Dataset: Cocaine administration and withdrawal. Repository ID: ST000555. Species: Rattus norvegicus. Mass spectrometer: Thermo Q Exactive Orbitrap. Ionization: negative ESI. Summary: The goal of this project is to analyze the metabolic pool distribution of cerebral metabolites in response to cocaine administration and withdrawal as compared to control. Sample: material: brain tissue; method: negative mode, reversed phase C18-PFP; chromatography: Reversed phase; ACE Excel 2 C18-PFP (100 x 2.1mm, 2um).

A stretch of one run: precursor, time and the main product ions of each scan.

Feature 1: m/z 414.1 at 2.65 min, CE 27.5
190.1(12) | 282.1(35) | 337.2(24) | 338.1(307) | 341.2(32) | 353.1(25) | 355.1(1000) | 396.2(79) | 397.1(115)

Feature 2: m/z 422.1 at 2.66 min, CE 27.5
334.2(55) | 378.0(324) | 379.1(25) | 405.0(1000) | 406.1(57)

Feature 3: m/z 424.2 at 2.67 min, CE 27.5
219.2(21) | 263.1(54) | 335.2(18) | 379.0(112) | 380.2(19) | 405.9(245) | 407.0(1000) | 408.1(50)

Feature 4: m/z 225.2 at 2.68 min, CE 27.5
81.0(172) | 83.0(1000) | 84.0(29) | 125.2(78) | 126.1(25) | 135.0(10) | 143.1(154) | 144.2(12) | 153.1(14) | 166.8(17) | 180.2(39) | 181.0(48) | 198.2(22) | 199.1(13) | 205.9(14) | 207.1(521) | 208.1(49) | 209.0(38)

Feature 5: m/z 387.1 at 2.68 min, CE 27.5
190.0(53) | 194.1(37) | 223.2(28) | 231.2(49) | 246.2(40) | 247.6(33) | 258.2(45) | 261.2(26) | 263.1(233) | 264.2(26) | 290.1(307) | 291.2(90) | 298.9(32) | 305.1(1000) | 306.2(173) | 312.3(45) | 342.2(146) | 343.3(49) | 344.2(28) | 368.2(57) | 370.2(41) | 372.1(32)

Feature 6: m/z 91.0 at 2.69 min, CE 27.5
59.0(31) | 71.0(81) | 88.9(35) | 90.9(1000)

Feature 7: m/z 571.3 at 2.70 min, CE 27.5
409.3(533) | 410.4(96) | 421.4(18) | 448.3(11) | 451.3(1000) | 452.3(199) | 463.2(22) | 481.3(967) | 482.4(216) | 492.2(41) | 493.4(43) | 511.2(159) | 512.1(45) | 517.4(11) | 523.3(13) | 527.2(28) | 535.3(44) | 552.6(22) | 553.2(217) | 554.3(73)

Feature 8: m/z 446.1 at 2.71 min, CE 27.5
334.1(83) | 335.3(16) | 364.1(143) | 365.3(34) | 366.2(1000) | 367.1(177) | 429.0(34)

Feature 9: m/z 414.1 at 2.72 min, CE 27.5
282.2(34) | 337.4(26) | 338.1(333) | 355.1(1000) | 396.2(53) | 397.1(29)

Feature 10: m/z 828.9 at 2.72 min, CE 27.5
282.0(27) | 294.1(47) | 337.1(21) | 338.1(342) | 355.1(131) | 414.1(1000)

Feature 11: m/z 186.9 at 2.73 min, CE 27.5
79.9(292) | 80.9(230) | 107.0(455) | 108.0(16) | 125.1(9) | 141.1(8) | 143.1(12) | 169.0(12) | 186.9(1000)

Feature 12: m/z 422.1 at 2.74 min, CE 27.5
333.7(12) | 334.3(56) | 378.1(322) | 405.0(1000) | 406.1(24)

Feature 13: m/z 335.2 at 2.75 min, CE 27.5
96.9(519) | 149.0(159) | 160.0(47) | 167.1(29) | 175.0(18) | 175.9(22) | 188.9(34) | 211.1(120) | 255.2(757) | 256.3(98) | 263.0(52) | 265.0(23) | 273.2(45) | 279.2(24) | 289.0(61) | 290.0(42) | 291.1(222) | 292.1(48) | 307.0(687) | 308.2(146) | 317.0(1000) | 318.0(203)

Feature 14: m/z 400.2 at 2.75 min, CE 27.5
146.0(22) | 150.0(19) | 190.1(213) | 192.1(1000) | 207.1(410) | 356.1(18) | 383.1(866)

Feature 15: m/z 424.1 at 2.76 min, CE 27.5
379.1(95) | 380.1(17) | 405.1(13) | 406.1(297) | 407.1(1000) | 408.2(13)

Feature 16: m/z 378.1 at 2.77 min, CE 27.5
287.2(77) | 317.3(19) | 333.4(48) | 334.1(1000) | 335.1(84) | 360.9(778) | 362.0(47)

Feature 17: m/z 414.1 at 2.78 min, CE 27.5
282.2(29) | 338.0(348) | 355.0(1000) | 356.2(13) | 396.2(59) | 397.1(44)

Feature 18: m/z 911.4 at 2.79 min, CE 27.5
823.4(131) | 824.5(46) | 867.4(1000) | 868.5(371) | 886.8(22) | 887.5(15) | 891.3(12) | 893.2(32) | 894.1(13) | 895.2(10) | 901.2(59) | 901.9(40)

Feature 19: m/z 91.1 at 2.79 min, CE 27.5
59.0(49) | 70.9(81) | 89.0(35) | 91.0(1000)

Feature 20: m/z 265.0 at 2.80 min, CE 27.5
149.2(36) | 152.0(67) | 160.0(222) | 161.0(46) | 172.0(117) | 173.1(70) | 175.1(35) | 178.0(136) | 179.0(80) | 180.0(34) | 189.0(76) | 191.1(109) | 192.9(1000) | 194.0(267) | 205.9(130) | 223.0(637) | 224.1(110) | 231.0(140) | 237.0(565) | 238.2(94) | 250.0(198) | 251.1(38)

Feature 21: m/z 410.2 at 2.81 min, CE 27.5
128.0(274) | 146.1(28) | 179.1(16) | 219.1(113) | 220.0(12) | 263.1(390) | 264.2(43) | 281.1(877) | 282.3(115) | 319.9(13) | 323.3(15) | 331.0(15) | 348.3(43) | 349.2(15) | 365.1(20) | 366.2(66) | 367.2(32) | 378.4(15) | 391.1(26) | 392.3(1000) | 393.1(133) | 394.3(14)

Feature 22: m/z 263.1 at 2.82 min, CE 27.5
98.0(1000) | 98.9(46) | 100.0(47) | 114.8(73) | 116.0(689) | 117.1(22) | 141.9(190) | 162.1(43) | 176.8(26) | 178.0(97) | 179.0(130) | 188.0(90) | 193.0(66) | 200.3(51) | 201.0(29) | 206.9(65) | 218.0(24) | 219.1(120) | 234.1(43) | 235.1(50) | 244.2(130) | 245.0(106)

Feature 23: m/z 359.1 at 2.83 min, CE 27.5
151.1(105) | 190.1(199) | 207.1(990) | 208.2(21) | 257.1(13) | 269.5(10) | 276.2(16) | 278.1(15) | 286.4(14) | 314.2(71) | 315.3(26) | 316.2(67) | 326.6(15) | 340.1(25) | 342.1(1000) | 343.2(35)

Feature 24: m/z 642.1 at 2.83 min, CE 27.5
229.2(88) | 273.1(133) | 274.1(16) | 309.2(17) | 370.2(262) | 371.3(61) | 447.9(23) | 480.3(36) | 496.0(59) | 496.9(44) | 513.5(25) | 555.4(17) | 576.5(33) | 597.3(21) | 611.1(20) | 612.4(28) | 620.3(60) | 621.1(83) | 624.3(143) | 625.1(80) | 632.9(1000) | 633.6(370)

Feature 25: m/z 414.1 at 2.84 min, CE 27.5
282.2(37) | 337.3(27) | 338.1(346) | 339.2(14) | 355.0(1000) | 356.1(31) | 370.1(14) | 396.2(64) | 397.2(62)

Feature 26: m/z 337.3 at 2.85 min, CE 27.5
97.0(173) | 223.1(14) | 257.2(1000) | 258.3(157) | 292.1(18) | 293.1(42) | 294.1(191) | 318.7(27) | 319.5(17) | 320.2(13)

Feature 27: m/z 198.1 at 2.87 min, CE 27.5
71.9(15) | 180.9(1000) | 198.0(15)

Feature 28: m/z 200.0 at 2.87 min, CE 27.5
71.9(19) | 180.9(15) | 182.0(322) | 183.0(1000)

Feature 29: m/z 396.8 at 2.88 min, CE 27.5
181.1(24) | 198.1(1000)

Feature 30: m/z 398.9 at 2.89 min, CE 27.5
181.0(22) | 198.0(1000) | 199.0(675) | 200.0(247)

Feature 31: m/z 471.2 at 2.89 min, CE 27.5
174.0(11) | 218.1(11) | 223.1(15) | 225.0(16) | 392.2(21) | 398.1(69) | 410.3(46) | 418.2(15) | 436.2(74) | 453.2(433) | 454.1(1000)

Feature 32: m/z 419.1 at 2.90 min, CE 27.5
181.0(156) | 198.0(1000) | 199.1(44) | 285.1(12) | 347.1(16) | 376.2(17) | 377.2(21) | 401.2(53)

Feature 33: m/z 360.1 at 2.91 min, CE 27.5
198.0(242) | 240.1(24) | 270.0(1000) | 282.1(18) | 300.2(49) | 312.0(537) | 342.0(49)

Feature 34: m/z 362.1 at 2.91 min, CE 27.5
198.0(45) | 199.1(67) | 200.0(247) | 241.1(11) | 242.0(22) | 270.0(146) | 271.0(481) | 272.0(1000) | 284.0(23) | 300.9(31) | 302.0(56) | 312.0(31) | 313.1(256) | 314.0(520) | 343.1(27) | 344.1(43)

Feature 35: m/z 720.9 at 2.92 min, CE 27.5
240.1(16) | 270.0(251) | 282.0(12) | 294.1(25) | 312.0(117) | 360.0(1000)

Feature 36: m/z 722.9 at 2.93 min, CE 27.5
270.0(193) | 271.1(47) | 294.0(25) | 300.0(11) | 312.0(79) | 313.1(27) | 342.2(10) | 360.0(1000) | 361.0(307) | 362.1(13)

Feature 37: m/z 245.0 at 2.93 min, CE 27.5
201.1(1000)

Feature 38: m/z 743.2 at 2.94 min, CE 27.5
270.1(55) | 292.1(71) | 294.1(14) | 304.1(18) | 312.0(14) | 351.8(26) | 360.0(81) | 380.2(52) | 381.3(28) | 382.1(15) | 419.2(39) | 491.0(80) | 492.2(20) | 563.1(134) | 575.1(12) | 581.1(664) | 582.2(76) | 623.0(24) | 653.1(1000) | 654.1(88) | 683.2(12) | 725.3(14)

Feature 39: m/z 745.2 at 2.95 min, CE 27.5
270.3(29) | 272.1(36) | 292.2(33) | 294.1(21) | 353.9(26) | 360.1(48) | 362.1(33) | 384.2(94) | 421.0(28) | 456.1(45) | 486.1(64) | 493.1(80) | 546.2(50) | 564.2(59) | 565.2(181) | 581.2(85) | 582.1(251) | 583.1(505) | 637.2(25) | 653.3(92) | 654.2(635) | 655.1(1000)

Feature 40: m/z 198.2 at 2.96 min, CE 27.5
71.9(16) | 153.2(13) | 164.9(64) | 166.1(14) | 167.0(11) | 180.9(1000) | 182.1(68)

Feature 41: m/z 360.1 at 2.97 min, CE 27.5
198.0(235) | 240.0(15) | 269.9(1000) | 282.1(25) | 300.0(55) | 312.0(421) | 324.0(75) | 342.0(65)

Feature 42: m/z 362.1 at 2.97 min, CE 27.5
198.0(57) | 199.0(69) | 200.0(224) | 242.0(15) | 270.1(179) | 271.1(488) | 272.1(1000) | 283.0(20) | 284.1(23) | 301.2(33) | 302.1(48) | 312.1(26) | 313.1(210) | 314.1(421) | 318.2(13) | 325.0(36) | 326.0(73) | 343.0(49) | 344.0(80)

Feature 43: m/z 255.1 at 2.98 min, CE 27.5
211.0(31) | 212.0(295) | 213.1(31) | 240.0(1000) | 241.1(127) | 255.1(79)

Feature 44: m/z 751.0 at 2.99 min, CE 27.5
212.1(12) | 255.2(363) | 375.1(1000) | 631.1(18)

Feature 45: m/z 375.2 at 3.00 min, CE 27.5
164.0(12) | 241.1(15) | 255.1(1000) | 256.1(11)

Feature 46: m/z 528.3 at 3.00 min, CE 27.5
302.1(13) | 316.1(11) | 334.2(336) | 335.1(51) | 346.1(17) | 348.1(31) | 366.1(1000) | 367.1(137) | 390.1(63) | 408.1(20) | 438.3(11) | 496.2(16) | 510.3(11)

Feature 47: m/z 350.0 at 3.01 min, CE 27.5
306.3(1000) | 332.1(18)

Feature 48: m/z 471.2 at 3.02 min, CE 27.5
233.1(59) | 265.0(24) | 277.2(43) | 309.1(1000) | 333.2(27) | 340.2(14) | 351.1(12)

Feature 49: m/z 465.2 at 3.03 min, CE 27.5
148.0(13) | 189.9(111) | 191.0(39) | 192.0(93) | 194.0(11) | 270.9(111) | 272.0(1000) | 273.1(107) | 274.1(13)

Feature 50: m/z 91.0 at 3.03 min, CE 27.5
59.0(33) | 70.9(53) | 74.9(12) | 89.1(44) | 91.0(1000)

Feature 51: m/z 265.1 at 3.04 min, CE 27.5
151.9(38) | 193.9(1000) | 195.0(106) | 206.0(126) | 207.0(17) | 223.1(43) | 231.1(15) | 237.1(25) | 265.1(12)

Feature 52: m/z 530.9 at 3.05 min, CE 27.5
265.2(1000)

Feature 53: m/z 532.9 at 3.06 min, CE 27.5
265.1(1000) | 266.0(138)

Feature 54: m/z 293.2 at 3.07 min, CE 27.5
249.2(1000) | 250.0(80)

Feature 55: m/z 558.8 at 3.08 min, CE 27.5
249.1(61) | 265.1(12) | 293.0(1000) | 428.3(13) | 515.3(12) | 541.3(14) | 549.2(21)

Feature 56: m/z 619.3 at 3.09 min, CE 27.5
208.2(171) | 211.1(142) | 226.1(264) | 301.3(106) | 335.1(196) | 340.2(265) | 357.2(383) | 392.2(102) | 397.3(107) | 448.3(434) | 449.3(137) | 454.3(239) | 470.3(109) | 504.4(169) | 505.3(393) | 506.3(148) | 562.6(118) | 575.3(1000) | 576.4(423) | 584.2(109) | 601.3(306) | 602.2(136)

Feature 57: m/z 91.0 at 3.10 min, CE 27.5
59.0(55) | 70.9(60) | 88.9(35) | 91.0(1000)

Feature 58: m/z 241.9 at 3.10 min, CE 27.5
224.9(1000)

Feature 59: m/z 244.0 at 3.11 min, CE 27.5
226.1(144) | 226.9(1000) | 227.9(20)

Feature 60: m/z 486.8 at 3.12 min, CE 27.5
224.9(59) | 227.0(50) | 241.9(1000) | 243.0(107) | 244.0(865) | 265.1(14)

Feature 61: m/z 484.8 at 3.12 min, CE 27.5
225.0(44) | 242.0(1000)

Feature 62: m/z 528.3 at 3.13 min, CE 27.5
244.0(13) | 259.1(14) | 275.2(12) | 290.1(11) | 300.3(43) | 301.2(13) | 302.2(12) | 334.2(281) | 335.1(56) | 348.3(20) | 366.2(1000) | 367.2(160) | 390.2(38) | 453.2(11) | 496.2(13) | 508.8(24) | 510.1(18)

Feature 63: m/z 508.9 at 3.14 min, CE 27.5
225.0(167) | 226.1(45) | 226.9(144) | 227.9(25) | 242.0(1000) | 243.1(217) | 243.9(857) | 245.0(81) | 263.0(22) | 265.0(321) | 266.0(44) | 340.0(17) | 465.1(13) | 489.5(27) | 490.4(11) | 491.3(23)
